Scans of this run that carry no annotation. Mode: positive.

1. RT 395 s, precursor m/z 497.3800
- Abundant (>20%): 171.0138,155.0189,475.3994
- Less abundant (5-20%): 239.1126,497.3813,153.0033,391.3054,172.0135,476.4021
- Low abundance (<5%): 223.1179

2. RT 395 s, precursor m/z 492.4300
- Abundant (>20%): 171.0139,475.3997,239.1127,476.4021
- Less abundant (5-20%): 155.0189,153.0034,172.0164,391.3061,477.4000,223.1180
- Low abundance (<5%): 173.0136,240.1140,392.3082,221.1025

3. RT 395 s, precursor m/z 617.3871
- Abundant (>20%): 617.3871,229.0050
- Less abundant (5-20%): 213.0064,247.0117,281.1059
- Low abundance (<5%): 230.0015,197.0115,230.9980,297.1008,214.9886,226.9028,449.3021,282.1115,228.9800,227.2034,232.9991,248.0144,89.0610

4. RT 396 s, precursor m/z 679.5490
- Abundant (>20%): 679.5486
- Low abundance (<5%): 385.2390,499.2665,171.0160

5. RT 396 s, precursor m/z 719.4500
- Abundant (>20%): 719.4539
- Less abundant (5-20%): 147.1199
- Low abundance (<5%): 171.0163,91.0587,81.0712,105.0743,95.0869,263.0846,217.1997,635.5869,521.3726,409.9890,120.9677,83.0867,138.9306

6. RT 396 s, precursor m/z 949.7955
- Abundant (>20%): 171.0139,475.3995,476.4017
- Less abundant (5-20%): 239.1127,155.0190,229.0014,153.0032,769.6718,601.4849,391.3059,172.0135,770.6765,602.4879,223.1182
- Low abundance (<5%): 214.9856,247.0115,447.3435,213.0065

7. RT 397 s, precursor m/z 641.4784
- Abundant (>20%): 641.4785
- Low abundance (<5%): 171.0139,601.4850,229.0012,254.9624,268.9784,214.9892,591.3756,270.9939,274.9896,247.0119,173.0136,602.4861,232.9965,256.9825,172.0163,213.0095,272.9780

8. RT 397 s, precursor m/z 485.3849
- Abundant (>20%): 485.3842,185.0295,171.0139
- Less abundant (5-20%): 169.0346,167.0188,186.0296,239.0939,155.0190
- Low abundance (<5%): 167.0554,153.0032,172.0138,397.2948,221.1024,187.0252

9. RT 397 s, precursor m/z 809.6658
- Abundant (>20%): 809.6657
- Less abundant (5-20%): 769.6709,229.0052
- Low abundance (<5%): 213.0096,214.9872,232.9989,417.9215,247.0150,254.9665,279.1628,747.5385,301.9506,291.8166,632.3839,269.2520,116.9562,185.0307

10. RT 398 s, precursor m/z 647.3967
- Abundant (>20%): 647.3955,200.2371
- Less abundant (5-20%): 201.2436
- Low abundance (<5%): 171.0166,229.0042

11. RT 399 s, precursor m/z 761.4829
- Abundant (>20%): 761.4832
- Low abundance (<5%): 761.2827

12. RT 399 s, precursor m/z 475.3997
- Abundant (>20%): 171.0137,89.0602,200.2370,133.0860,155.0194
- Less abundant (5-20%): 239.1134,153.0054,172.0163,459.2871,173.0124,85.1022
- Low abundance (<5%): 429.4126,82.9904,391.3102,201.2430,434.3059,430.4149,433.3054

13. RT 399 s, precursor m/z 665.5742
- Abundant (>20%): 665.5757,171.0138,391.3055,643.5871
- Less abundant (5-20%): 155.0190,153.0033,407.3006,644.5848,311.2935
- Low abundance (<5%): 172.0154,392.3117,389.2934,631.4974

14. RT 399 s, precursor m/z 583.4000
- Abundant (>20%): 583.3991
- Low abundance (<5%): 171.0162,89.0609,565.4523,561.3914,95.0869,377.8639,200.2397,133.8283

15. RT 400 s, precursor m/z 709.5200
- Abundant (>20%): 709.5207
- Low abundance (<5%): 691.5090,692.5081,693.5209,455.2988,379.2265,303.2344,623.4924,637.4808,483.3368,609.4603

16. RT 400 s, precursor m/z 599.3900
- Abundant (>20%): 599.3942,229.0013,214.9855,200.2371,213.0064,247.0117
- Less abundant (5-20%): 232.9962,197.0116,198.9908,281.1053,267.0943,248.9910,201.2407,230.9807,283.0842
- Low abundance (<5%): 297.0999,89.0602,228.9800

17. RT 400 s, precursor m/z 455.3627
- Abundant (>20%): 171.0139,455.3631,155.0189
- Less abundant (5-20%): 153.0053,239.1128,273.1585,391.3056
- Low abundance (<5%): 167.0578,223.1214,287.1793,104.9725

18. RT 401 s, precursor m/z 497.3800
- Abundant (>20%): 171.0138,475.3994,239.1126,497.3813
- Less abundant (5-20%): 155.0189,153.0032,391.3054,476.4019,172.0136,223.1178
- Low abundance (<5%): 221.1019

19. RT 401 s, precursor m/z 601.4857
- Abundant (>20%): 229.0013,601.4856,214.9857,247.0118,213.0065,232.9963
- Less abundant (5-20%): 230.0016,197.0114,281.1052,198.9910,267.0898,248.9903,283.0830,297.1001,299.0785,230.9795,248.0120,215.9859

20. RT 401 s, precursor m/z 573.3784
- Abundant (>20%): 573.3795
- Less abundant (5-20%): 130.1591,229.0050,557.3723
- Low abundance (<5%): 245.0914,247.0155,225.0438,413.2801,197.0141,213.0092,214.9884,293.1462,533.3977,128.1447,209.1195,211.0480,281.1102,227.0237

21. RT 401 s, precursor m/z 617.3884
- Abundant (>20%): 617.3876
- Less abundant (5-20%): 229.0013,247.0117,213.0067
- Low abundance (<5%): 230.0013,281.1104,214.9860,197.0147,231.0027,232.9998,248.0164,214.0100,297.1036,172.2077,248.9927,230.9819,282.1101,95.0868

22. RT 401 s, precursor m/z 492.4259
- Abundant (>20%): 171.0138,475.3995,476.4016,239.1128,155.0190
- Less abundant (5-20%): 153.0033,172.0137,391.3054,477.4011,381.2605,223.1173
- Low abundance (<5%): 240.1147,457.3897,173.0112,392.3077

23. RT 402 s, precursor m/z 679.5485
- Abundant (>20%): 679.5485
- Low abundance (<5%): 678.5356

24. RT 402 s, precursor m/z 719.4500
- Abundant (>20%): 719.4532
- Low abundance (<5%): 91.0587,521.3713,147.1218,171.0147,133.1061,350.0726,217.2004,95.0871,324.6794

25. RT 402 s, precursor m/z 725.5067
- Abundant (>20%): 725.5092
- Less abundant (5-20%): 225.0463,227.0221,461.3309,685.4507,708.5236,707.5170
- Low abundance (<5%): 319.2284,171.0157,211.0294,229.0043,455.3013,686.4481,583.3854,637.4683,639.4536,167.0574,539.3922

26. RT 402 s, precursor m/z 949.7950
- Abundant (>20%): 171.0138,475.3995
- Less abundant (5-20%): 239.1125,476.4017,155.0189,229.0012,153.0032,391.3063,601.4858,172.0166,769.6738,770.6755,214.9856,602.4865,223.1176
- Low abundance (<5%): 247.0119,213.0066,477.4010

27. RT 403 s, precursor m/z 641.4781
- Abundant (>20%): 641.4784
- Low abundance (<5%): 171.0138,229.0050,601.4874,254.9626,268.9782,214.9863,602.4855,213.0066,272.9784,256.9820,270.9991,247.0157,591.3853,232.9993,155.0209,274.9932,248.9956

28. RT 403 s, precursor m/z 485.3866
- Abundant (>20%): 485.3845,185.0296,171.0139
- Less abundant (5-20%): 169.0345,167.0188,186.0298,155.0190
- Low abundance (<5%): 153.0034,172.0136,187.0253,239.0934,183.0505

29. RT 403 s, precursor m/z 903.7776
- Abundant (>20%): 521.3605,522.3627
- Less abundant (5-20%): 523.3585,200.9798
- Low abundance (<5%): 285.0732

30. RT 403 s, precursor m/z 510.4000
- Abundant (>20%): 469.3777,470.3811,287.1743
- Less abundant (5-20%): 104.9715
- Low abundance (<5%): 471.3839,288.1777

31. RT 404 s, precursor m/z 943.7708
- Abundant (>20%): 469.3777,470.3811,287.1744
- Less abundant (5-20%): 104.9727,497.3809

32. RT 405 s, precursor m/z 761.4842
- Abundant (>20%): 761.4833
- Low abundance (<5%): 671.5263,717.5275,603.5413,625.5294,695.5469

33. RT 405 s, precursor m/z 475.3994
- Abundant (>20%): 171.0138,89.0602,113.0002,133.0876
- Less abundant (5-20%): 200.2377,82.9901,155.0190,239.1172,172.0142,429.4159,153.0053,391.3131,430.4167
- Low abundance (<5%): 85.1024,173.0125,459.2877,447.3525,434.3061

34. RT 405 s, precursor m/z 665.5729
- Abundant (>20%): 171.0138,665.5760,391.3054,155.0189
- Less abundant (5-20%): 643.5880,153.0033,311.2938,172.0137,407.3011,644.5909,259.0891
- Low abundance (<5%): 219.1764,245.0760,301.1389,389.2943,203.0283

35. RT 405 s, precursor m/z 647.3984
- Abundant (>20%): 200.2372,647.3975,201.2405

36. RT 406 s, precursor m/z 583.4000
- Abundant (>20%): 583.3992
- Low abundance (<5%): 229.0054,89.0610,200.2392,171.0159,561.3930,363.6516,535.6495,299.9296,127.0273,463.0409,155.1898

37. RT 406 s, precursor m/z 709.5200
- Abundant (>20%): 709.5206
- Low abundance (<5%): 691.5064,693.5241,692.5071,379.2278,455.2978,303.2344,623.4896,188.0313,692.5964,525.3464

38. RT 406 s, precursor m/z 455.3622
- Abundant (>20%): 171.0139,455.3633,155.0190
- Less abundant (5-20%): 239.1166,273.1583,153.0031,391.3054
- Low abundance (<5%): 223.1218,167.0576,287.1791

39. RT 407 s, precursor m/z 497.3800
- Abundant (>20%): 171.0138,497.3812
- Less abundant (5-20%): 155.0189,239.1126,475.3993,153.0033,391.3055,172.0136
- Low abundance (<5%): 223.1178,476.4016,221.1019

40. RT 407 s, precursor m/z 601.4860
- Abundant (>20%): 229.0013,214.9856,247.0118,213.0063,232.9962
- Less abundant (5-20%): 230.0013,197.0115,281.1052,198.9910,267.0894,248.9950,230.9835,215.9857,297.1003,283.0894,248.0123
- Low abundance (<5%): 214.0065,234.0001

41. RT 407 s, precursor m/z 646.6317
- Abundant (>20%): 200.2372
- Less abundant (5-20%): 201.2405

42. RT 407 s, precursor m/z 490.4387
- Abundant (>20%): 171.0138,475.3994,85.1017,239.1127,82.9898
- Less abundant (5-20%): 155.0189,391.3058,153.0053,223.1176,447.3491,99.1183,221.1058
- Low abundance (<5%): 86.1059,457.3981,113.1339,127.1495,475.3349,407.3076

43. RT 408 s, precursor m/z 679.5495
- Abundant (>20%): 679.5485
- Low abundance (<5%): 678.5357

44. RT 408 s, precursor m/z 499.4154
- Abundant (>20%): 171.0138,172.0136,155.0189
- Less abundant (5-20%): 173.0101,239.1127,153.0032,476.4019,475.3992,240.1140,477.4005
- Low abundance (<5%): 391.3057,392.3074,156.0185,223.1180

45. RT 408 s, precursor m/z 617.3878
- Abundant (>20%): 617.3873
- Less abundant (5-20%): 229.0012
- Low abundance (<5%): 247.0115,213.0062,172.2058,230.0018,281.1056,297.1001,214.9885,171.1495,197.0116,231.0025,233.0003,449.2972,282.1092,248.0145,248.9922

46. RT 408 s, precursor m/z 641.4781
- Abundant (>20%): 641.4781
- Low abundance (<5%): 171.0139,601.4850,229.0014,254.9623,268.9781,214.9857,256.9783,172.0162,213.0096,602.4915,591.3841,232.9997,247.0156,270.9982,173.0131,272.9779,155.0210

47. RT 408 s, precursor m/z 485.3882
- Abundant (>20%): 485.3842,185.0295,171.0138
- Less abundant (5-20%): 169.0347,167.0190,186.0298,155.0188
- Low abundance (<5%): 153.0029,172.0135,187.0256,221.1019,183.0500

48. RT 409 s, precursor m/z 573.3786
- Abundant (>20%): 573.3791,130.1607
- Less abundant (5-20%): 128.1450,557.3701,229.0011,245.0908,413.2823
- Low abundance (<5%): 247.0156,213.0086,225.0450,227.0242,211.0295,214.9881,555.4142,125.0838,239.9608,248.9945,345.9071

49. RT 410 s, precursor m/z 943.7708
- Abundant (>20%): 469.3776,470.3809
- Less abundant (5-20%): 287.1742,497.3812,104.9715
- Low abundance (<5%): 498.3830

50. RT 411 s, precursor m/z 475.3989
- Abundant (>20%): 113.0000,171.0137,89.0601
- Less abundant (5-20%): 155.0191,200.2405,133.0878,82.9906,172.0164,239.1162,153.0056,85.1023
- Low abundance (<5%): 240.1153,177.1149,391.3109,173.0130

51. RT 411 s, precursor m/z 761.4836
- Abundant (>20%): 761.4835
- Low abundance (<5%): 91.0579,355.0702,356.0776,285.0095,299.0669,300.0668,357.0752,223.0667,167.0575,225.0454,717.5383,695.5513,287.0097,286.0147,359.0344,360.0315,268.9828

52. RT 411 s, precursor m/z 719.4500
- Abundant (>20%): 719.4539
- Less abundant (5-20%): 521.3620
- Low abundance (<5%): 271.3184,147.1199,270.3194,91.0588,272.3271,171.0160,200.2398,95.0867,271.2949,707.5730,217.2005,128.8624,133.1052,272.1548,82.0444,152.0490

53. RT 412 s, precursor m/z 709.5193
- Abundant (>20%): 709.5201
- Less abundant (5-20%): 691.5051
- Low abundance (<5%): 693.5215,692.5276,379.2290,455.3058,303.2350,525.3464,379.3171,691.6314,469.3148,623.4894,511.3328,439.3103

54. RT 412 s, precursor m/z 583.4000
- Abundant (>20%): 583.3992
- Low abundance (<5%): 171.0148,270.3173,133.0868,136.0228,229.0043,338.2843,437.3826,161.8552,212.1941

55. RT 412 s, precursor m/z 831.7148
- Abundant (>20%): 451.2817,452.2839
- Less abundant (5-20%): 214.9953,200.9796,453.2827

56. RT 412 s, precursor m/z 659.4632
- Abundant (>20%): 659.4642
- Less abundant (5-20%): 171.0138,419.2550
- Low abundance (<5%): 643.5865,155.0189,491.2762,391.3060,420.2585,153.0033,214.0967,200.2369,492.2784,644.5900,172.0164

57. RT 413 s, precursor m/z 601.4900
- Abundant (>20%): 229.0012,601.4975,214.9855,247.0117,213.0063,232.9961
- Less abundant (5-20%): 230.0014,197.0115,281.1050,198.9909,267.0902,248.9947,297.0999,283.0889,230.9831,231.0014,215.9892,447.3468

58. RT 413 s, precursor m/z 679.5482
- Abundant (>20%): 679.5480
- Low abundance (<5%): 679.4351,678.5315

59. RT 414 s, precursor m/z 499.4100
- Abundant (>20%): 171.0138,172.0135
- Less abundant (5-20%): 155.0189,239.1126,173.0100,476.4017,153.0032,475.3993,240.1139,477.4005,391.3052,392.3075
- Low abundance (<5%): 156.0184,223.1177,241.1097,157.0153,154.0027

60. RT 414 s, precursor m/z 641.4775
- Abundant (>20%): 641.4782
- Low abundance (<5%): 601.4858,171.0138,268.9778,229.0017,254.9622,214.9855,602.4910,173.0110,172.0174,247.0153,155.0208,591.3837,213.0100,272.9776,270.9978,233.0001,433.3060

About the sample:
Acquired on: Q Exactive
This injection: run type: blank
Title: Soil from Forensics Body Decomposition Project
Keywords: Corpse, Swab, Decomposition
Repository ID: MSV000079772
